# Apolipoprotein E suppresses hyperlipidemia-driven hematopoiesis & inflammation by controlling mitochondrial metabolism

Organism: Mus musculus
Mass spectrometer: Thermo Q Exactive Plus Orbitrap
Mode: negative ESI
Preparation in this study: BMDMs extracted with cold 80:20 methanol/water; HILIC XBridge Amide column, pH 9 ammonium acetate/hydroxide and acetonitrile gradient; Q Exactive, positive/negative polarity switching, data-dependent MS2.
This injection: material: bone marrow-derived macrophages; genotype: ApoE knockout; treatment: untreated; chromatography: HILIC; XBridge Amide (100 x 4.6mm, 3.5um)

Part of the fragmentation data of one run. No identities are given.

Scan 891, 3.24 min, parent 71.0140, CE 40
      M/Z Abundance
  71.0140       100
  70.0163         9

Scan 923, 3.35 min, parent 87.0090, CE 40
      M/Z Abundance
  87.0090       100
  79.8200        36
  69.3723        34

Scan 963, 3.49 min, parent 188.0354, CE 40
      M/Z Abundance
 144.0458       100
 144.1116        11
 188.0357         9
  89.5079         2
  64.8306         2

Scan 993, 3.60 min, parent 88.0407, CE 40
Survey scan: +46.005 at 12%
      M/Z Abundance
  88.0408       100
  57.0086         1

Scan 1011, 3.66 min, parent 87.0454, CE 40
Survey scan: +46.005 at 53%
      M/Z Abundance
  87.0456       100
  83.9986         5
  51.9858         4
  50.0230         4

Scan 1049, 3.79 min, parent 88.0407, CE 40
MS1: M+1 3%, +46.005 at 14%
      M/Z Abundance
  88.0408       100
  55.0793         1

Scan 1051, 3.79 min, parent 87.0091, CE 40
      M/Z Abundance
  87.0093       100
  66.8816        32

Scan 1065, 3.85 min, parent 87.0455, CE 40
      M/Z Abundance
  87.0455       100
  70.8878        10
  82.9688         8

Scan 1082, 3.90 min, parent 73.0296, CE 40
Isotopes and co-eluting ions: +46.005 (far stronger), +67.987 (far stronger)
      M/Z Abundance
  73.0297       100
  55.0008         2

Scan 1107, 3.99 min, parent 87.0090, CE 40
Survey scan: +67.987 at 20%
      M/Z Abundance
  87.0091       100
  80.9860        22

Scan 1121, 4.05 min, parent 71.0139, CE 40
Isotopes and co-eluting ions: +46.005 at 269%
      M/Z Abundance
  71.0140       100
  53.1272         8

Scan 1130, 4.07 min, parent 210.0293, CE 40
      M/Z Abundance
  61.9883       100

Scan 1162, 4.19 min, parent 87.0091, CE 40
      M/Z Abundance
  87.0090       100
  77.0486        18
  72.9662        17
  55.0675        15

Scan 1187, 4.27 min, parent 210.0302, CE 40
      M/Z Abundance
  61.9883       100

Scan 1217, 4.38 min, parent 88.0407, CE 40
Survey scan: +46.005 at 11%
      M/Z Abundance
  88.0408       100

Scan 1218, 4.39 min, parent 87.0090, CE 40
      M/Z Abundance
  87.0090       100
  63.5399        21
  68.7088        20
  71.9801        19
  53.1320        19
  57.4146        18
  53.6886        17

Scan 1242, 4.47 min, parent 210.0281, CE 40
      M/Z Abundance
  61.9883       100

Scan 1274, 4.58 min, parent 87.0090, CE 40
      M/Z Abundance
  87.0091       100
  77.6378        23
  50.3208        20

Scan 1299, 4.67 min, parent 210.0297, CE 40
      M/Z Abundance
  61.9883       100

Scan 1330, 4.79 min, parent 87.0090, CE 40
      M/Z Abundance
  87.0092       100
  53.5123        20
  69.3840        18
  73.0650        16

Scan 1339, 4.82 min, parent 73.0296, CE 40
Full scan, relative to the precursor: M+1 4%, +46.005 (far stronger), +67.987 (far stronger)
      M/Z Abundance
  61.5152       100

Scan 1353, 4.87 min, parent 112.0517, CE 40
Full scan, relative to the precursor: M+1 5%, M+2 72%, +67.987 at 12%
      M/Z Abundance
 112.0518       100
  68.9958         4

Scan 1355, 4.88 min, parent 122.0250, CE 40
      M/Z Abundance
  61.9883       100
 122.0247        28
 103.3116         8
  57.3334         7
  52.2264         7
  50.2695         6

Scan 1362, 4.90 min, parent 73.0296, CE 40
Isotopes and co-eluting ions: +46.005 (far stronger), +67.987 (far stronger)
      M/Z Abundance
  73.0297       100
  70.6558         2

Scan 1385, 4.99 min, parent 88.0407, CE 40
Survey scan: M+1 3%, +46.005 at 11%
      M/Z Abundance
  88.0408       100
  79.8070         1
  73.5950         1
  52.7020         1
  63.9136         1

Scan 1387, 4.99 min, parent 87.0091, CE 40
      M/Z Abundance
  87.0091       100
  50.4872        25
  51.5833        25
  50.7583        25

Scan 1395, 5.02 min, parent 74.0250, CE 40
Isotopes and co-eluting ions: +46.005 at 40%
      M/Z Abundance
  74.0251       100
  68.8653         7
  53.2979         7
  52.6045         7
  64.6559         7
  64.9915         6

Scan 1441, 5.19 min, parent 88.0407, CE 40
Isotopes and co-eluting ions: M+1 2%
      M/Z Abundance
  88.0408       100
  64.1220         1

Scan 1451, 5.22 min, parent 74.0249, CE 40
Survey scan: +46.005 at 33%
      M/Z Abundance
  74.0250       100
  53.9449         6
  51.9009         6

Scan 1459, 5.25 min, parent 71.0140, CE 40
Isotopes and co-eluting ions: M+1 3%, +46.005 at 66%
      M/Z Abundance
  71.0140       100
  52.5676         4

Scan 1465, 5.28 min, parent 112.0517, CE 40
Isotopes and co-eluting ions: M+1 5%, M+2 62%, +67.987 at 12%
      M/Z Abundance
 112.0518       100
  68.9960         8

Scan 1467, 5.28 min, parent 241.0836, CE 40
      M/Z Abundance
 197.1551       100
  59.0137         4
  78.9594         2

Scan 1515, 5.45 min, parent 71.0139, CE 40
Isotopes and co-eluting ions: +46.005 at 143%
      M/Z Abundance
  71.0140       100
  58.4277         7

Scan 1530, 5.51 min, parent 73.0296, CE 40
      M/Z Abundance
  73.0297       100
  69.3713         3

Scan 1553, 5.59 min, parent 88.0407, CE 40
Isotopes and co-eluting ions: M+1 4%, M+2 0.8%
      M/Z Abundance
  88.0408       100
  71.5193         1
  54.8396         1
  62.7403         1
  53.5483         1
  60.2262         1

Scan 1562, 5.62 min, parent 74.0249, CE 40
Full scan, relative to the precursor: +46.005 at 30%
      M/Z Abundance
  74.0250       100
  73.9968        13

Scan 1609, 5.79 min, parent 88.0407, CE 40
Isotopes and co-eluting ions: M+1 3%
      M/Z Abundance
  88.0407       100
  67.6714         1

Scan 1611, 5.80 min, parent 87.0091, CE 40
      M/Z Abundance
  87.0089       100
  64.2543        28
  55.1154        26

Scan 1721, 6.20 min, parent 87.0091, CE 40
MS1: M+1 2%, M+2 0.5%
      M/Z Abundance
  87.0091       100
  75.5296         8
  71.0268         8

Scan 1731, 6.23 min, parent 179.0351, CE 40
      M/Z Abundance
  59.0138       100
 135.0454        18
  91.0556        12
 135.0816         8
